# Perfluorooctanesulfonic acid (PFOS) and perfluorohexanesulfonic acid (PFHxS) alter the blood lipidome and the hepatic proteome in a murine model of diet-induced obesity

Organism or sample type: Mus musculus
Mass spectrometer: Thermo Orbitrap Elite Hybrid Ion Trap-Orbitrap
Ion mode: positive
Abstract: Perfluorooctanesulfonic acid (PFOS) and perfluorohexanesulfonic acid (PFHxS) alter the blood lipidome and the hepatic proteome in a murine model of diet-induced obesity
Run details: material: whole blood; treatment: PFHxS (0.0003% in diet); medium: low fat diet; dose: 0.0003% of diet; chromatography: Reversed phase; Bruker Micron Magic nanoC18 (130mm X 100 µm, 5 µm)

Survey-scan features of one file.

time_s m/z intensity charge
2075 411.094 7.4e5 1
2075 488.109 2.9e4 -
2075 405.204 2.8e4 1
2077 377.263 2.3e5 -
2080 415.051 6.0e4 1
2083 504.118 3.5e4 1
2090 414.090 1.6e4 -
2092 487.110 1.7e5 -
2092 399.245 1.3e5 -
2100 361.235 1.8e4 1
2100 437.236 1.7e4 1
2103 560.131 1.2e5 -
2103 561.128 6.1e4 1
2106 415.051 6.2e4 -
2106 615.370 3.0e4 1
2106 393.210 2.0e4 1
2110 609.308 2.3e4 1
2110 741.386 2.2e4 -
2114 653.334 3.2e4 1
2114 697.360 2.8e4 1
2114 785.412 1.4e4 -
2114 698.467 1.4e4 1
2118 703.422 6.0e4 1
2118 659.396 4.6e4 1
2118 533.097 2.7e4 1
2118 786.519 2.4e4 -
2118 874.571 1.6e4 -
2123 425.157 1.6e5 1
2123 747.448 6.0e4 1
2123 742.493 2.0e4 1
2126 427.193 1.1e5 -
2126 791.474 4.8e4 1
2129 409.163 2.5e5 1
2136 830.545 2.1e4 -
2136 879.526 1.7e4 1
2140 835.500 2.9e4 1
2149 603.333 3.2e4 1
2149 559.307 2.0e4 -
2154 691.385 5.2e4 1
2154 647.360 4.6e4 1
2154 735.411 4.0e4 1
2154 779.437 2.9e4 1
2154 730.456 1.7e4 1
2154 823.463 1.5e4 1
2154 774.482 1.5e4 1
2163 376.259 5.9e6 1
2163 398.241 2.4e6 1
2163 358.248 2.4e4 1
2163 393.286 2.2e4 -
2163 773.491 2.1e4 -
2163 414.215 1.4e4 -
2174 616.175 1.4e4 1
2183 487.093 1.4e5 1
2183 423.142 2.2e4 -
2187 513.230 1.2e5 1
2187 411.121 3.7e4 -
2187 478.329 1.7e4 -
2195 409.176 1.9e6 1
2195 387.193 5.7e5 1
2195 461.212 3.1e4 -
2201 453.173 1.0e5 1
2205 437.194 2.3e5 1
2205 415.211 1.8e4 -
2209 760.584 1.9e5 -
2209 758.568 1.9e4 1
2209 381.280 1.5e4 -
2211 413.074 1.8e5 1
2214 373.256 2.5e4 -
2216 486.113 3.1e5 -
2216 488.110 2.9e4 -
2220 381.261 2.5e4 1
2225 539.210 8.9e5 1
2225 487.110 1.8e5 -
2225 534.255 6.4e4 1
2225 517.228 3.2e4 1
2228 489.071 4.0e4 1
2228 399.123 1.8e4 -
2228 399.058 1.7e4 1
2228 788.616 1.5e4 -
2229 355.070 2.2e6 -
2229 359.240 3.9e4 1
2234 599.267 4.4e4 1
2234 363.014 2.0e4 -
2238 761.587 7.7e4 1
2238 782.567 4.9e4 1
2238 402.964 2.8e4 -
2241 787.603 1.7e4 -
2258 625.246 1.2e5 1
2258 620.290 1.4e4 -
2264 786.599 3.7e4 -
2267 685.303 1.7e4 -
2285 680.425 1.5e4 1
2296 724.451 1.6e4 2
2300 702.438 1.5e4 -
2326 559.131 8.9e5 1
2340 487.093 1.2e5 -
2340 373.098 7.1e4 -
2343 485.113 8.7e5 1
2349 421.233 2.2e4 -
2352 577.133 3.5e4 1
2352 669.417 1.5e4 1
2356 625.391 2.0e4 1
2360 537.339 3.9e4 1
2360 581.365 3.1e4 1
2364 493.313 5.2e4 1
2364 449.287 2.7e4 -
2369 411.094 1.6e6 1
2369 405.262 4.9e4 1
2369 361.234 3.9e4 1
2369 389.112 1.6e4 -
2395 791.475 2.2e4 1
2399 495.265 6.9e4 1
2399 747.449 2.6e4 1
2399 929.224 1.7e4 1
2401 703.422 2.3e4 1
2401 633.149 2.0e4 -
2401 659.396 1.7e4 1
2403 475.003 9.1e4 -
2407 416.037 1.7e5 -
2407 561.111 7.2e4 1
2411 924.268 1.6e4 1
2411 707.454 1.4e4 1
2414 401.985 7.9e4 1
2414 402.982 4.8e4 1
2414 439.203 2.9e4 -
2414 476.003 2.4e4 -
2414 460.951 2.1e4 -
2414 663.428 1.9e4 1
2414 998.287 1.6e4 1
2417 619.401 1.9e4 1
2417 663.452 1.9e4 1
2417 575.375 1.4e4 1
2426 400.985 2.6e5 -
2438 469.081 1.8e4 1
2457 383.141 2.6e4 1
2463 360.027 7.2e4 1
2463 361.025 5.0e4 -
2468 445.120 2.2e5 1
2500 963.251 1.8e5 1
2504 525.179 1.5e4 1
2509 610.183 4.4e4 1
2538 593.157 2.7e4 1
2554 355.070 5.3e6 1
2554 373.098 6.8e4 1
2554 519.138 2.3e4 1
2556 559.131 1.1e5 1
2556 359.063 5.4e4 -
2584 874.201 1.7e4 1
2591 894.227 1.5e4 -
2594 891.231 1.8e5 -
2594 873.201 2.1e4 -
2599 889.233 2.4e5 1
2599 892.231 8.8e4 1
2599 432.086 8.3e4 -
2629 929.224 3.4e4 1
2635 610.183 3.5e4 -
2648 577.126 5.1e4 1
2650 593.157 4.1e4 1
2652 611.184 1.5e4 -
2665 633.150 2.6e5 1
2665 445.120 1.4e5 1
2667 373.098 4.6e4 -
2679 760.584 2.1e4 1
2684 489.055 9.5e4 1
2684 543.099 5.2e4 1
2684 549.021 1.8e4 1
2689 1111.288 1.0e5 1
2689 1037.269 4.9e4 1
2689 815.213 4.6e4 1
2689 1185.306 3.7e4 1
2689 352.340 2.7e4 1
2705 447.117 3.2e4 -
2707 446.120 6.1e4 -
2710 707.168 2.7e5 -
2710 709.166 1.1e5 -
2711 783.166 1.5e4 1
2727 543.099 8.1e4 1
2748 369.351 3.7e4 1
2752 760.584 1.9e4 1
2756 352.340 2.6e4 1
2772 708.169 1.7e5 -
2772 710.165 3.8e4 1
2777 702.212 2.5e4 1
2777 652.144 2.1e4 -
2798 651.144 3.9e4 -
2807 359.028 3.3e5 1
2807 667.175 6.0e4 1
2823 432.086 2.0e5 -
2823 373.098 3.1e4 1
2826 445.120 4.2e5 1
2834 651.144 3.6e4 1
2836 667.175 4.4e4 1
2856 416.037 1.8e5 -
2856 369.352 7.3e4 1
2856 402.964 2.8e4 -
2856 1003.243 1.7e4 1
2869 967.247 2.1e4 1
2877 1111.288 1.2e5 1
2877 963.251 1.0e5 1
2877 889.232 7.7e4 1
2877 1186.307 6.6e4 1
2877 1185.306 5.5e4 -
2881 352.340 6.3e4 1
2884 760.584 5.8e4 1
2884 786.599 1.4e4 -
2898 402.965 3.2e4 -
2898 383.331 1.6e4 1
2900 401.342 7.8e4 1
2919 402.982 4.2e4 -
2922 617.118 1.4e5 1
2926 595.136 2.5e4 1
2931 401.985 6.7e4 1
2998 495.266 5.5e4 1
2998 460.952 1.8e4 1
3002 445.120 2.9e6 1
3002 359.028 7.5e5 1
3002 358.067 2.6e5 1
3002 400.985 2.5e5 -
3002 401.342 2.3e5 1
3002 433.082 2.1e5 -
3002 475.003 1.6e5 1
3002 1111.287 1.1e5 1
3002 889.230 7.7e4 1
3002 1186.306 6.4e4 1
3002 1185.305 5.4e4 -
3002 549.021 3.5e4 1
3002 449.113 3.0e4 1
3002 383.331 1.9e4 1
3002 369.086 1.7e4 1
3002 362.024 1.5e4 -
3002 1021.236 1.4e4 -
3007 352.340 4.8e5 1
3007 489.056 3.4e5 1
3007 1037.269 2.9e5 1
3007 565.565 1.5e5 1
3007 963.249 8.0e4 1
3007 816.212 3.6e4 -
3007 369.352 3.4e4 1
3007 639.627 2.4e4 1
3007 623.038 1.4e4 1
3010 467.102 2.7e6 1
3010 1151.278 4.8e4 1
3010 1004.242 4.7e4 1
3010 551.327 3.2e4 -
3010 447.100 3.0e4 1
3010 471.095 2.2e4 1
3010 418.995 2.2e4 -
3010 651.143 2.0e4 1
3010 1226.299 2.0e4 1
3010 1155.279 1.9e4 -
3010 1022.237 1.6e4 1
3010 767.172 1.5e4 1
3036 359.063 6.4e4 1
3036 1154.279 3.1e4 -
3036 419.031 2.6e4 1
3036 413.058 2.1e4 1
3036 931.201 1.4e4 -
3039 429.089 1.7e7 1
3039 503.108 1.0e7 1
3039 355.070 9.9e6 1
3039 781.187 9.9e6 1
3039 776.233 2.9e6 1
3039 741.195 2.9e6 1
3039 415.037 2.6e6 1
3039 519.138 6.8e5 1
3039 758.222 6.0e5 1
3039 725.163 3.4e5 1
3039 507.101 1.9e5 1
3039 536.165 1.9e5 1
3039 1077.260 1.7e5 1
3039 373.098 1.6e5 1
3039 663.452 1.5e5 1
3039 563.073 1.2e5 1
3039 763.176 1.0e5 1
3039 1072.304 8.3e4 1
3039 462.147 8.2e4 1
3039 541.120 7.7e4 1
3039 839.172 7.5e4 1
3039 855.204 7.4e4 1
3039 685.433 7.2e4 1
3039 577.125 7.1e4 1
3039 803.167 6.9e4 1
3039 797.159 6.3e4 1
3039 1003.241 5.9e4 -
3039 834.217 5.6e4 1
3039 929.222 5.3e4 1
3039 815.211 5.0e4 -
3039 764.573 5.0e4 1
3039 601.176 4.6e4 1
3039 367.992 4.5e4 -
3039 607.389 4.3e4 1
3039 369.122 4.0e4 1
3039 637.091 3.4e4 1
3039 434.082 3.0e4 -
3039 817.210 2.9e4 1
3039 906.257 2.8e4 1
3039 579.104 2.6e4 1
3039 759.573 2.6e4 -
3039 1146.323 2.4e4 1
3039 707.167 2.3e4 1
3039 684.200 2.3e4 1
3039 521.118 2.2e4 1
3039 924.267 2.1e4 1
3039 850.248 2.1e4 -
3039 999.286 2.0e4 1
3039 373.081 2.0e4 1
3039 389.112 2.0e4 1
3039 998.286 1.9e4 -
3039 851.248 1.9e4 1
3039 790.244 1.9e4 1
3039 645.202 1.8e4 1
3039 399.006 1.8e4 1
3039 1225.298 1.8e4 -
3039 691.136 1.8e4 1
3039 653.122 1.8e4 1
3039 593.155 1.8e4 1
3039 767.135 1.6e4 1
3039 841.152 1.6e4 1
3039 667.174 1.5e4 1
3039 603.138 1.4e4 1
3039 908.235 1.4e4 1
3039 933.198 1.4e4 1
3044 760.585 8.3e5 -
3044 789.617 4.1e4 1
3120 808.581 2.9e4 1
3128 784.582 1.5e4 -
3133 786.599 1.7e5 -
3140 392.292 1.9e4 -
3141 761.588 3.4e5 1
3141 782.566 1.7e5 1
3141 788.614 8.8e4 -
3141 758.569 5.2e4 -
3145 787.602 8.0e4 -
3145 703.574 6.4e4 1
3145 725.556 1.8e4 1
3145 753.613 1.6e4 -
3150 734.569 3.5e4 1
3158 476.314 4.6e4 1
3158 494.324 2.5e4 1
3162 504.345 1.4e5 1
3162 399.080 9.3e4 2
3162 427.059 1.9e4 1
3162 501.078 1.8e4 1
3166 478.329 4.6e5 1
3166 506.360 8.8e4 1
3166 575.096 2.5e4 1
3171 544.339 1.6e4 1
3175 526.329 1.4e4 1
3178 489.111 3.6e4 1
3182 395.102 5.1e4 1
3182 433.153 1.6e4 -
3184 473.146 1.1e5 1
3184 451.164 7.6e4 1
3184 520.339 3.9e4 1
3188 502.329 5.9e4 1
3202 777.233 3.6e5 -
3202 780.228 4.6e4 1
3204 778.232 3.0e5 -
3217 779.231 1.3e5 -
